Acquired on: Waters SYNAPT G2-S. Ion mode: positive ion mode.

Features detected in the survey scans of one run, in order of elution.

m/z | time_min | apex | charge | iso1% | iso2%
241.1050 | 6.01 | 2.5e2 | - | - | -
469.7846 | 6.01 | 1.7e2 | - | - | -
302.8189 | 6.01 | 1.6e2 | - | - | -
257.8871 | 6.09 | 6.2e2 | - | - | -
308.8695 | 6.09 | 5.6e2 | - | - | -
375.8523 | 6.09 | 3.0e2 | - | - | -
286.9240 | 6.09 | 2.2e2 | - | - | -
112.0525 | 6.09 | 1.7e2 | - | - | -
171.0997 | 6.15 | 5.9e2 | - | - | -
185.8896 | 6.15 | 5.8e2 | - | - | -
310.8718 | 6.15 | 3.0e2 | - | - | -
363.8221 | 6.15 | 2.9e2 | - | - | -
173.8698 | 6.15 | 2.4e2 | - | - | -
255.8766 | 6.15 | 1.9e2 | - | - | -
245.8937 | 6.20 | 9.4e2 | - | - | -
385.8438 | 6.20 | 9.3e2 | - | - | -
234.8630 | 6.20 | 6.6e2 | - | - | -
360.8868 | 6.20 | 5.1e2 | - | - | -
245.1373 | 6.20 | 4.1e2 | - | - | -
246.8601 | 6.20 | 3.7e2 | - | - | -
407.8276 | 6.20 | 3.2e2 | - | - | -
206.9019 | 6.20 | 3.1e2 | - | - | -
209.9408 | 6.20 | 3.1e2 | - | - | -
411.7597 | 6.20 | 2.8e2 | - | - | -
165.9222 | 6.20 | 2.5e2 | - | - | -
281.8602 | 6.20 | 2.4e2 | - | - | -
386.8403 | 6.28 | 3.7e2 | - | - | -
348.8830 | 6.28 | 3.2e2 | - | - | -
430.9122 | 6.28 | 3.1e2 | - | - | -
219.8608 | 6.28 | 3.0e2 | - | - | -
270.9057 | 6.28 | 2.9e2 | - | - | -
251.0191 | 6.28 | 2.7e2 | - | - | -
243.1203 | 6.28 | 2.4e2 | - | - | -
268.8796 | 6.28 | 2.3e2 | - | - | -
179.9907 | 6.34 | 7.5e2 | - | - | -
192.9322 | 6.34 | 5.3e2 | - | - | -
384.7708 | 6.34 | 4.6e2 | - | - | -
110.0089 | 6.34 | 2.7e2 | - | - | -
248.8820 | 6.34 | 2.4e2 | - | - | -
276.9173 | 6.34 | 2.3e2 | - | - | -
370.8368 | 6.34 | 2.1e2 | - | - | -
105.9640 | 6.34 | 2.1e2 | - | - | -
363.8660 | 6.42 | 5.1e2 | - | - | -
241.8885 | 6.42 | 3.8e2 | - | - | -
328.8785 | 6.42 | 3.6e2 | - | - | -
198.9398 | 6.42 | 3.5e2 | - | - | -
194.9377 | 6.42 | 3.4e2 | - | - | -
131.9687 | 6.42 | 3.1e2 | - | - | -
104.0090 | 6.42 | 3.1e2 | - | - | -
354.8730 | 6.42 | 3.1e2 | - | - | -
411.7945 | 6.42 | 2.2e2 | - | - | -
235.8754 | 6.42 | 2.1e2 | - | - | -
191.9323 | 6.48 | 7.4e2 | - | - | -
309.8672 | 6.48 | 5.6e2 | - | - | -
318.8551 | 6.48 | 3.3e2 | - | - | -
297.8354 | 6.48 | 3.0e2 | - | - | -
229.1059 | 6.48 | 2.4e2 | - | - | -
184.8869 | 6.56 | 1.1e3 | - | - | -
218.9287 | 6.56 | 1.1e3 | - | - | -
480.2766 | 6.56 | 4.3e2 | - | - | -
255.8799 | 6.56 | 3.7e2 | - | - | -
192.9397 | 6.56 | 3.6e2 | - | - | -
239.9584 | 6.56 | 2.1e2 | - | - | -
401.2363 | 6.61 | 1.6e3 | 1 | 20 | -
251.1250 | 6.61 | 8.0e2 | - | - | -
324.8316 | 6.61 | 3.4e2 | - | - | -
179.9185 | 6.61 | 3.4e2 | - | - | -
218.8684 | 6.61 | 3.0e2 | - | - | -
172.8617 | 6.61 | 2.9e2 | - | - | -
193.9464 | 6.61 | 2.8e2 | - | - | -
305.8663 | 6.61 | 2.6e2 | - | - | -
341.8404 | 6.61 | 2.6e2 | - | - | -
447.8083 | 6.61 | 2.2e2 | - | - | -
262.9210 | 6.61 | 1.7e2 | - | - | -
385.8421 | 6.67 | 7.6e2 | - | - | -
267.8781 | 6.67 | 5.2e2 | - | - | -
199.0929 | 6.67 | 4.4e2 | - | - | -
164.9303 | 6.67 | 3.0e2 | - | - | -
370.0527 | 6.67 | 2.9e2 | - | - | -
196.9129 | 6.67 | 2.9e2 | - | - | -
239.1262 | 6.67 | 2.7e2 | - | - | -
552.7494 | 6.67 | 2.6e2 | - | - | -
385.2727 | 6.67 | 2.4e2 | - | - | -
518.3230 | 6.67 | 2.4e2 | - | - | -
127.0394 | 6.67 | 2.4e2 | - | - | -
282.9050 | 6.75 | 6.3e2 | - | - | -
407.8218 | 6.75 | 5.4e2 | - | - | -
369.8276 | 6.81 | 4.3e2 | - | - | -
309.9366 | 6.81 | 4.1e2 | - | - | -
116.9756 | 6.81 | 2.8e2 | - | - | -
135.9924 | 6.81 | 2.5e2 | - | - | -
264.8976 | 6.81 | 2.4e2 | - | - | -
367.7990 | 6.81 | 2.2e2 | - | - | -
369.8332 | 6.89 | 6.7e2 | - | - | -
257.1445 | 6.89 | 5.8e2 | - | - | -
267.8713 | 6.89 | 3.2e2 | - | - | -
336.8646 | 6.89 | 3.1e2 | - | - | -
275.1458 | 6.89 | 2.9e2 | - | - | -
268.8749 | 6.89 | 2.7e2 | - | - | -
207.9851 | 6.89 | 2.2e2 | - | - | -
